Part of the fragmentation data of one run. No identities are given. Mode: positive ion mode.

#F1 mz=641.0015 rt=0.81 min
picco 562.0071: 10 | picco 581.9407: 10 | picco 582.0170: 12 | picco 583.0205: 10 | picco 602.0207: 100 | picco 603.0099: 17 | picco 637.9700: 12

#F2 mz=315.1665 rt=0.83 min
picco 84.9252: 15 | picco 91.0204: 12 | picco 93.0362: 15 | picco 105.0373: 12 | picco 107.0541: 18 | picco 119.0584: 16 | picco 128.0348: 6 | picco 130.0517: 8 | picco 131.0579: 15 | picco 133.0757: 11 | picco 137.0692: 6 | picco 144.0650: 8 | picco 145.0745: 10 | picco 149.0739: 9 | picco 156.0686: 7 | picco 157.0763: 18 | picco 158.9042: 6 | picco 159.0934: 24 | picco 161.0725: 13 | picco 163.0490: 100 | picco 164.0511: 8 | picco 165.0636: 7 | picco 173.1078: 11 | picco 174.8759: 12 | picco 176.9149: 6 | picco 177.0659: 49 | picco 181.0796: 9 | picco 191.0867: 6 | picco 192.8919: 12 | picco 197.1093: 11 | picco 207.0833: 6 | picco 209.1117: 7 | picco 211.1299: 6 | picco 214.8969: 5 | picco 225.1483: 6 | picco 250.9209: 8

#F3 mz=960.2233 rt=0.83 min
picco 339.1837: 78 | picco 340.1809: 18 | picco 341.1977: 35 | picco 342.2028: 4 | picco 357.1908: 7 | picco 458.9978: 4 | picco 622.0282: 10 | picco 623.0207: 4 | picco 644.0114: 100 | picco 645.0122: 10 | picco 645.3345: 4 | picco 646.0232: 5

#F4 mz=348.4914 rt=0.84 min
picco 163.0493: 100 | picco 164.0509: 8 | picco 177.0653: 22 | picco 207.0771: 8 | picco 209.0966: 5 | picco 239.1078: 16

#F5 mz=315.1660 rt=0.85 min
picco 79.0191: 6 | picco 91.0226: 6 | picco 93.0368: 9 | picco 105.0391: 11 | picco 107.0543: 15 | picco 118.9633: 6 | picco 119.0559: 11 | picco 123.0508: 8 | picco 131.0569: 15 | picco 133.0350: 8 | picco 133.0737: 9 | picco 135.0568: 7 | picco 135.0875: 6 | picco 137.0678: 9 | picco 149.0712: 5 | picco 155.0583: 11 | picco 156.0664: 6 | picco 156.8656: 6 | picco 157.0775: 6 | picco 158.9034: 5 | picco 159.0915: 10 | picco 160.8979: 7 | picco 161.0712: 13 | picco 163.0495: 100 | picco 171.0925: 11 | picco 173.0740: 6 | picco 173.1108: 10 | picco 174.8766: 9 | picco 177.0686: 28 | picco 183.0939: 7 | picco 186.8997: 5 | picco 192.8885: 9 | picco 201.1092: 8 | picco 209.0921: 5 | picco 211.1312: 5 | picco 222.9225: 6

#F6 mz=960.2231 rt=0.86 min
picco 337.1726: 4 | picco 339.1823: 73 | picco 340.1856: 25 | picco 341.1985: 45 | picco 342.1982: 7 | picco 343.1761: 5 | picco 343.2149: 6 | picco 357.1946: 10 | picco 622.0251: 11 | picco 644.0085: 100 | picco 645.0140: 26 | picco 705.9828: 7 | picco 786.1547: 4

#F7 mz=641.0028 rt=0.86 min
picco 339.1901: 8 | picco 438.8156: 7 | picco 464.8218: 8 | picco 562.0051: 9 | picco 602.0176: 100 | picco 603.0227: 11 | picco 604.0303: 10 | picco 617.9708: 13 | picco 622.0258: 16 | picco 638.1401: 6 | picco 641.0012: 22

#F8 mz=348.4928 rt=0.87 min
picco 163.0483: 100 | picco 164.0530: 13 | picco 177.0651: 16 | picco 207.0773: 8 | picco 209.0997: 6 | picco 239.1063: 11

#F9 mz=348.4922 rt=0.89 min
picco 162.8972: 7 | picco 163.0484: 100 | picco 164.0503: 18 | picco 177.0691: 17 | picco 187.1267: 6 | picco 188.8974: 7 | picco 207.0815: 13 | picco 209.0935: 13 | picco 239.1080: 21 | picco 250.9581: 6 | picco 292.1481: 5

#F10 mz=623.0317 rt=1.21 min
picco 289.9299: 6 | picco 290.9142: 4 | picco 291.9265: 4 | picco 331.9436: 10 | picco 351.9502: 8 | picco 353.9458: 4 | picco 373.9564: 4 | picco 393.9628: 19 | picco 395.9608: 4 | picco 413.9708: 13 | picco 415.9652: 13 | picco 455.9824: 18 | picco 457.9781: 6 | picco 475.9888: 20 | picco 477.9853: 34 | picco 478.9844: 4 | picco 540.0040: 91 | picco 541.0074: 9 | picco 558.0144: 29 | picco 623.0318: 100

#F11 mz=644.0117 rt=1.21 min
picco 272.8835: 4 | picco 488.8694: 4 | picco 518.0081: 4 | picco 522.8245: 5 | picco 540.0095: 6 | picco 602.0248: 32 | picco 603.0195: 6 | picco 618.9872: 4 | picco 622.0425: 9 | picco 644.0120: 100

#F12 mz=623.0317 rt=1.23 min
picco 269.9221: 4 | picco 289.9308: 6 | picco 291.9240: 4 | picco 331.9440: 11 | picco 351.9501: 9 | picco 353.9462: 4 | picco 373.9555: 4 | picco 393.9629: 18 | picco 413.9706: 11 | picco 415.9654: 11 | picco 455.9821: 16 | picco 457.9798: 5 | picco 475.9894: 18 | picco 477.9854: 34 | picco 478.9821: 4 | picco 540.0040: 86 | picco 541.0063: 9 | picco 558.0142: 28 | picco 623.0314: 100

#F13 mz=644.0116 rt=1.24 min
picco 455.9832: 8 | picco 561.9983: 5 | picco 578.8066: 4 | picco 582.0117: 6 | picco 602.0225: 39 | picco 603.0245: 6 | picco 604.0203: 5 | picco 622.0288: 13 | picco 637.9716: 5 | picco 644.0096: 100

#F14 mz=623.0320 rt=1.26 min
picco 287.9339: 4 | picco 289.9305: 6 | picco 331.9435: 10 | picco 351.9503: 7 | picco 353.9467: 4 | picco 393.9629: 19 | picco 413.9696: 13 | picco 415.9662: 10 | picco 455.9824: 15 | picco 457.9792: 5 | picco 475.9892: 18 | picco 477.9849: 32 | picco 478.9832: 4 | picco 540.0036: 81 | picco 541.0045: 8 | picco 558.0137: 28 | picco 623.0320: 100

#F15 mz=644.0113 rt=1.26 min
picco 477.9866: 4 | picco 540.0019: 7 | picco 561.9964: 4 | picco 582.0245: 4 | picco 602.0201: 49 | picco 603.0224: 4 | picco 622.0258: 7 | picco 637.9771: 5 | picco 644.0093: 100

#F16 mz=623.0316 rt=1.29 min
picco 287.9351: 4 | picco 289.9286: 5 | picco 331.9439: 9 | picco 351.9502: 6 | picco 353.9480: 4 | picco 393.9633: 19 | picco 395.9587: 4 | picco 413.9704: 12 | picco 415.9660: 10 | picco 455.9827: 16 | picco 457.9796: 6 | picco 475.9892: 17 | picco 477.9855: 31 | picco 540.0039: 81 | picco 541.0063: 9 | picco 558.0160: 24 | picco 623.0319: 100

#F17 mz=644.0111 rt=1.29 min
picco 416.8813: 5 | picco 567.7451: 4 | picco 582.0166: 9 | picco 602.0229: 38 | picco 602.9993: 4 | picco 604.0261: 5 | picco 622.0275: 9 | picco 637.9685: 6 | picco 641.0117: 5 | picco 644.0104: 100

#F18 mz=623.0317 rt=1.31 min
picco 287.9347: 5 | picco 289.9302: 7 | picco 331.9438: 10 | picco 351.9491: 7 | picco 353.9466: 4 | picco 393.9630: 21 | picco 395.9602: 4 | picco 413.9698: 11 | picco 415.9658: 13 | picco 455.9825: 18 | picco 457.9795: 6 | picco 475.9890: 17 | picco 477.9851: 35 | picco 540.0038: 90 | picco 541.0080: 10 | picco 558.0149: 28 | picco 623.0319: 100

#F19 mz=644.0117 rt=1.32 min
picco 236.9107: 5 | picco 325.2014: 5 | picco 455.9867: 5 | picco 518.0026: 6 | picco 582.0172: 9 | picco 602.0191: 48 | picco 603.0363: 9 | picco 622.0278: 6 | picco 639.9597: 7 | picco 644.0167: 100

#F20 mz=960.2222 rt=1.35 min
picco 339.1831: 80 | picco 340.1871: 19 | picco 341.1965: 24 | picco 343.1888: 5 | picco 343.2168: 5 | picco 357.1928: 14 | picco 358.1945: 6 | picco 622.0205: 6 | picco 644.0107: 100 | picco 645.0147: 14

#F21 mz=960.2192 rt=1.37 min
picco 337.1643: 4 | picco 339.1830: 65 | picco 340.1862: 17 | picco 341.1993: 24 | picco 342.1974: 6 | picco 343.2078: 6 | picco 357.1964: 7 | picco 358.1979: 6 | picco 622.0262: 15 | picco 644.0089: 100 | picco 645.0049: 11

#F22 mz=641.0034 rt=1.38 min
picco 445.8803: 8 | picco 546.2341: 10 | picco 602.0241: 100 | picco 603.0264: 25 | picco 622.0215: 10 | picco 640.9986: 17

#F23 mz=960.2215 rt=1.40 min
picco 339.1813: 80 | picco 340.1821: 12 | picco 341.2016: 27 | picco 343.2169: 10 | picco 357.1979: 9 | picco 644.0125: 100 | picco 645.0092: 11

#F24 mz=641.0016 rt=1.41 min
picco 528.1531: 9 | picco 602.0206: 100 | picco 603.0212: 22 | picco 622.0272: 17 | picco 641.0026: 15

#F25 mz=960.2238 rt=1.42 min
picco 90.9416: 4 | picco 339.1823: 58 | picco 340.1831: 6 | picco 341.1970: 23 | picco 342.1967: 4 | picco 343.2082: 5 | picco 357.1949: 8 | picco 622.0322: 7 | picco 644.0095: 100 | picco 645.0166: 17

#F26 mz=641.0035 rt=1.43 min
picco 288.9200: 6 | picco 325.2048: 7 | picco 476.8666: 7 | picco 535.9285: 6 | picco 582.0339: 8 | picco 602.0201: 100 | picco 622.0268: 14 | picco 640.9961: 8

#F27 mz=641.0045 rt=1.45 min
picco 297.0523: 7 | picco 455.9883: 14 | picco 495.2622: 9 | picco 526.0082: 8 | picco 562.0200: 8 | picco 597.9634: 8 | picco 602.0246: 100 | picco 603.0306: 11 | picco 604.0185: 12 | picco 622.0339: 19

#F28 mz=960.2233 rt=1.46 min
picco 339.1837: 64 | picco 340.1834: 10 | picco 341.1964: 27 | picco 343.1886: 5 | picco 343.2122: 5 | picco 357.1920: 9 | picco 358.1919: 5 | picco 622.0312: 5 | picco 644.0101: 100 | picco 645.0118: 11

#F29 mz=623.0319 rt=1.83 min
picco 289.9301: 6 | picco 331.9425: 9 | picco 351.9513: 7 | picco 393.9629: 19 | picco 413.9706: 12 | picco 415.9668: 12 | picco 455.9826: 18 | picco 457.9789: 5 | picco 475.9903: 17 | picco 477.9846: 32 | picco 540.0040: 82 | picco 541.0061: 10 | picco 558.0158: 26 | picco 559.0171: 4 | picco 623.0314: 100

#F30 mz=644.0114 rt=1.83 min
picco 413.2068: 6 | picco 455.9763: 5 | picco 518.0026: 8 | picco 540.0057: 11 | picco 541.9965: 5 | picco 602.0216: 60 | picco 603.0225: 13 | picco 622.0259: 13 | picco 644.0117: 100

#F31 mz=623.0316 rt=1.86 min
picco 269.9230: 4 | picco 289.9303: 5 | picco 290.9143: 4 | picco 331.9439: 11 | picco 333.9404: 4 | picco 351.9515: 7 | picco 353.9464: 5 | picco 373.9559: 4 | picco 393.9627: 22 | picco 395.9590: 4 | picco 413.9690: 15 | picco 415.9661: 10 | picco 455.9821: 17 | picco 457.9796: 6 | picco 475.9881: 19 | picco 477.9852: 34 | picco 540.0040: 91 | picco 541.0042: 9 | picco 558.0149: 29 | picco 623.0317: 100

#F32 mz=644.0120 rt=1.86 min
picco 455.9883: 5 | picco 460.8697: 4 | picco 518.0049: 5 | picco 522.4877: 4 | picco 562.0046: 5 | picco 579.9689: 5 | picco 582.0129: 5 | picco 602.0181: 36 | picco 603.0358: 6 | picco 622.0298: 14 | picco 644.0103: 100

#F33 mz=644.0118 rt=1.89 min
picco 341.2020: 4 | picco 412.8487: 3 | picco 413.1988: 4 | picco 454.8665: 4 | picco 477.9768: 6 | picco 582.0071: 7 | picco 602.0207: 49 | picco 603.0272: 8 | picco 604.0301: 6 | picco 622.0229: 9 | picco 637.9834: 4 | picco 644.0126: 100

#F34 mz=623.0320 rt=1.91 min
picco 289.9310: 5 | picco 329.9480: 4 | picco 331.9433: 9 | picco 351.9507: 8 | picco 353.9458: 4 | picco 393.9629: 17 | picco 395.9581: 4 | picco 413.9703: 12 | picco 415.9666: 10 | picco 455.9824: 16 | picco 457.9785: 5 | picco 475.9895: 18 | picco 477.9848: 32 | picco 540.0044: 85 | picco 541.0062: 7 | picco 558.0151: 27 | picco 623.0319: 100

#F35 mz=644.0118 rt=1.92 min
picco 125.9618: 5 | picco 342.8463: 4 | picco 518.0024: 5 | picco 582.0212: 10 | picco 602.0215: 59 | picco 603.0174: 7 | picco 622.0275: 12 | picco 637.9638: 5 | picco 639.9688: 4 | picco 644.0099: 100

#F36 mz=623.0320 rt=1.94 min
picco 289.9307: 6 | picco 331.9425: 10 | picco 351.9510: 8 | picco 353.9465: 4 | picco 393.9628: 19 | picco 413.9704: 11 | picco 415.9648: 11 | picco 455.9823: 16 | picco 457.9775: 6 | picco 475.9890: 21 | picco 477.9854: 31 | picco 540.0037: 85 | picco 541.0076: 10 | picco 558.0150: 29 | picco 623.0312: 100

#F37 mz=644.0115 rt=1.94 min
picco 255.9377: 4 | picco 516.9177: 4 | picco 562.0229: 4 | picco 599.9655: 4 | picco 602.0185: 30 | picco 603.0229: 6 | picco 617.9629: 6 | picco 622.0534: 5 | picco 623.9027: 4 | picco 637.9836: 5 | picco 644.0114: 100

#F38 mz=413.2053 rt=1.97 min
picco 188.8976: 6 | picco 337.1479: 4 | picco 369.1761: 6 | picco 381.1789: 12 | picco 413.2039: 100

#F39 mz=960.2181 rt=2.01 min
picco 339.1822: 53 | picco 340.1852: 14 | picco 341.1969: 24 | picco 357.1943: 11 | picco 622.0322: 6 | picco 644.0117: 100 | picco 645.0140: 13

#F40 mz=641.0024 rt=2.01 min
picco 90.9433: 13 | picco 538.0032: 11 | picco 602.0215: 100 | picco 603.0201: 15 | picco 604.0305: 9 | picco 622.0244: 18 | picco 637.9799: 15 | picco 641.0077: 14

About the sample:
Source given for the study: Rivulariaceae
Acquired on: maXis
Method: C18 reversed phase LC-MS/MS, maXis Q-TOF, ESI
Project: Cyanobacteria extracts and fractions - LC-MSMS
